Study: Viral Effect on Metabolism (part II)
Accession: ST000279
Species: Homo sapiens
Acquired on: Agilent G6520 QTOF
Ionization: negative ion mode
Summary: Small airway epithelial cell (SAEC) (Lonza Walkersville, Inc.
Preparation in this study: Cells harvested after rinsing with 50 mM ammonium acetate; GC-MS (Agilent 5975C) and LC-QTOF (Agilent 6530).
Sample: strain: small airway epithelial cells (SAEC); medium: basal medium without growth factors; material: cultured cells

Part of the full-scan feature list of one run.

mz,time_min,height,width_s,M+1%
325.191,10.08,1.4e3,6,-
352.092,10.08,1.1e3,10,-
263.103,10.10,1.9e3,56,-
341.029,10.10,1.8e3,96,-
347.089,10.10,1.5e3,31,-
248.052,10.12,2.2e3,37,-
474.269,10.12,1.5e3,23,-
498.261,10.12,1.2e3,10,-
647.365,10.12,1.2e3,46,-
488.269,10.13,1.7e3,8,-
663.360,10.13,1.6e3,33,-
592.333,10.15,1.2e3,60,-
232.920,10.17,1.5e3,10,-
503.276,10.17,1.4e3,37,-
289.117,10.17,1.2e3,7,-
306.150,10.17,1.2e3,21,-
455.119,10.18,1.1e3,10,-
327.015,10.20,1.8e3,32,-
221.033,10.20,1.7e3,14,-
435.275,10.20,1.6e3,27,-
365.238,10.20,1.5e3,22,-
289.078,10.22,2.2e3,18,-
265.027,10.22,1.2e3,9,-
499.274,10.22,1.2e3,19,-
609.356,10.23,1.5e3,6,-
538.320,10.23,1.4e3,51,-
361.190,10.25,1.9e3,79,-
503.282,10.25,1.3e3,12,-
500.259,10.25,1.3e3,15,-
415.259,10.25,1.2e3,27,-
347.210,10.25,1.2e3,11,-
377.195,10.25,1.2e3,14,-
347.016,10.25,1.2e3,36,-
235.042,10.27,1.7e3,10,-
380.975,10.27,1.6e3,107,-
254.024,10.27,1.4e3,36,-
317.098,10.27,1.3e3,20,-
501.260,10.27,1.3e3,17,-
513.281,10.28,1.5e3,9,-
621.354,10.28,1.4e3,52,-
